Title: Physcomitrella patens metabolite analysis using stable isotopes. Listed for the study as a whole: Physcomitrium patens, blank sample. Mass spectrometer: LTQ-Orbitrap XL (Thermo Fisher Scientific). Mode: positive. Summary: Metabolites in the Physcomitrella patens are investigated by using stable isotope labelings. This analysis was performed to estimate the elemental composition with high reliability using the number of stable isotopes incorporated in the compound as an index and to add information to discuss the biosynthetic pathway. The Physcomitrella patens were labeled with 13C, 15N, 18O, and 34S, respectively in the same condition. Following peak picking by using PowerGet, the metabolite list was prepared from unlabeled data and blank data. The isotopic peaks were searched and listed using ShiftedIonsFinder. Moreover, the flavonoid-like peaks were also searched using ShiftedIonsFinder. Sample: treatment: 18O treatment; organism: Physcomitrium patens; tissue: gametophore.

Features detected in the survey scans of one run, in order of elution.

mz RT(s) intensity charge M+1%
288.079 886 2.3e5 - -
194.639 886 1.8e5 1 13
353.189 886 1.5e5 2 43
195.142 887 1.8e5 2 29
409.252 887 1.2e5 1 18
300.054 889 6.0e5 1 14
231.170 889 5.6e5 1 10
563.730 889 3.8e5 2 49
302.058 889 3.4e5 1 13
407.248 889 3.4e5 1 18
180.136 889 2.8e5 2 28
428.159 889 2.2e5 - -
304.062 889 2.1e5 - -
205.130 890 7.3e5 2 23
172.128 890 4.2e5 2 23
338.135 890 1.2e5 - -
170.159 892 4.5e5 - -
189.149 892 3.1e5 2 22
335.097 893 5.8e5 1 15
321.166 893 4.7e5 1 12
385.731 893 2.2e5 2 48
492.183 895 2.1e5 1 25
734.272 895 1.5e5 - -
120.081 896 6.3e5 - -
518.187 896 4.8e5 1 22
691.413 896 2.2e5 1 38
218.549 896 1.5e5 - -
780.361 896 1.3e5 1 25
420.127 896 1.2e5 - -
382.163 896 1.2e5 - -
170.658 898 6.6e5 - -
346.210 898 1.3e5 - -
277.092 901 4.1e5 - -
231.050 901 3.9e5 - -
339.330 902 4.5e5 - -
266.223 902 4.5e5 - -
170.144 902 3.4e5 - -
170.653 902 2.2e5 - -
170.133 902 2.2e5 - -
339.269 902 1.4e5 - -
170.672 902 1.2e5 - -
384.175 904 8.3e5 - -
692.287 904 5.1e5 1 51
188.141 904 4.9e5 2 34
763.335 904 4.6e5 - -
339.297 904 3.6e5 - -
221.121 904 1.7e5 - -
578.248 904 1.2e5 - -
578.101 904 1.2e5 - -
307.710 905 6.6e5 2 36
170.136 905 4.0e5 - -
170.181 905 3.9e5 - -
170.138 905 2.9e5 - -
720.475 905 2.8e5 1 33
194.639 905 2.5e5 - -
188.629 905 2.3e5 - -
578.225 905 2.0e5 - -
339.249 905 1.9e5 - -
339.372 905 1.7e5 - -
578.016 905 1.7e5 - -
170.111 905 1.6e5 - -
170.128 905 1.6e5 - -
841.345 905 1.6e5 - -
577.994 905 1.5e5 - -
578.174 905 1.4e5 - -
188.657 905 1.2e5 - -
472.676 905 1.2e5 - -
252.699 907 8.1e5 2 27
170.151 907 6.1e5 - -
170.177 907 4.1e5 - -
252.243 907 2.7e5 - -
578.073 907 2.4e5 - -
149.060 907 2.3e5 - -
188.617 907 2.3e5 - -
188.621 907 2.2e5 - -
188.613 907 2.1e5 - -
657.262 907 2.0e5 - -
578.029 907 1.8e5 - -
170.417 907 1.7e5 - -
578.086 907 1.7e5 - -
188.649 907 1.6e5 - -
197.628 907 1.4e5 - -
547.235 907 1.3e5 - -
188.602 907 1.2e5 - -
577.960 907 1.2e5 - -
281.233 907 1.2e5 - -
385.731 908 5.0e5 - -
540.171 908 3.8e5 - -
170.190 908 2.9e5 - -
170.129 908 2.9e5 - -
431.112 908 2.8e5 - -
198.330 908 2.6e5 - -
339.344 908 2.5e5 - -
332.700 908 2.3e5 - -
188.642 908 2.0e5 - -
188.606 908 1.8e5 - -
148.125 908 1.5e5 - -
166.097 908 1.5e5 - -
474.197 908 1.4e5 - -
166.077 908 1.3e5 - -
188.598 908 1.2e5 - -
680.657 908 1.2e5 - -
166.075 908 1.2e5 - -
120.074 908 1.2e5 - -
166.090 910 8.0e5 - -
195.648 910 4.3e5 - -
189.149 910 3.4e5 - -
458.202 910 2.8e5 - -
496.182 910 2.6e5 - -
280.229 910 2.6e5 - -
498.186 910 2.0e5 - -
577.872 910 1.7e5 - -
577.909 910 1.6e5 3 66
154.123 910 1.5e5 - -
407.248 911 4.8e5 - -
446.202 911 2.5e5 - -
281.107 911 2.2e5 - -
409.252 911 1.6e5 - -
683.386 913 7.2e5 1 37
277.092 913 5.7e5 1 14
172.128 913 5.2e5 2 26
339.293 913 5.1e5 - -
384.115 913 4.0e5 - -
237.087 913 3.5e5 - -
375.092 913 1.7e5 - -
195.141 913 1.7e5 - -
195.155 913 1.6e5 - -
492.269 913 1.6e5 - -
195.157 913 1.3e5 - -
166.093 913 1.3e5 - -
231.050 914 5.5e5 - -
605.219 914 4.3e5 1 57
127.039 914 1.9e5 - -
589.198 914 1.7e5 - -
259.081 914 1.2e5 - -
489.245 914 1.2e5 - -
286.074 916 3.4e5 - -
288.079 916 1.3e5 - -
295.129 916 1.3e5 - -
223.660 917 2.6e5 2 32
180.144 917 2.2e5 - -
310.150 917 1.7e5 - -
224.662 917 1.6e5 - -
562.213 917 1.4e5 - -
408.096 919 6.4e5 - -
410.100 919 3.5e5 1 20
376.171 920 2.4e5 - -
224.092 920 1.6e5 - -
480.190 920 1.1e5 - -
339.292 922 6.1e5 1 18
181.134 922 5.2e5 - -
163.133 922 2.4e5 - -
325.186 922 2.3e5 - -
327.190 922 2.3e5 - -
165.137 922 2.1e5 - -
311.220 922 1.5e5 - -
460.218 922 1.4e5 - -
578.452 922 1.3e5 - -
170.172 923 7.0e5 2 37
170.149 923 6.8e5 2 35
170.129 923 5.4e5 2 20
333.251 923 3.9e5 2 37
170.201 923 3.4e5 - -
280.229 923 3.4e5 - -
332.249 923 3.2e5 - -
339.284 923 3.0e5 - -
170.117 923 2.8e5 3 28
339.346 923 2.4e5 - -
170.417 923 2.2e5 - -
170.675 923 2.0e5 - -
339.394 923 2.0e5 - -
334.253 923 1.7e5 - -
169.901 923 1.6e5 - -
169.933 923 1.2e5 - -
266.223 925 6.4e5 1 16
238.191 925 6.1e5 1 11
170.666 925 3.7e5 - -
375.092 925 2.9e5 - -
730.406 925 2.6e5 - -
336.209 925 1.8e5 - -
170.669 925 1.7e5 - -
578.422 925 1.3e5 - -
713.593 926 6.1e5 1 38
252.243 926 4.6e5 1 20
310.218 926 4.0e5 2 27
198.332 926 3.1e5 - -
188.635 926 3.0e5 - -
170.418 926 3.0e5 - -
188.631 926 2.8e5 - -
357.202 926 2.8e5 - -
154.123 926 2.6e5 - -
188.627 926 2.6e5 - -
188.623 926 2.6e5 - -
188.642 926 2.6e5 - -
188.620 926 2.6e5 - -
170.647 926 2.5e5 - -
578.354 926 2.4e5 - -
188.616 926 2.3e5 - -
316.218 926 2.2e5 - -
740.613 926 2.2e5 - -
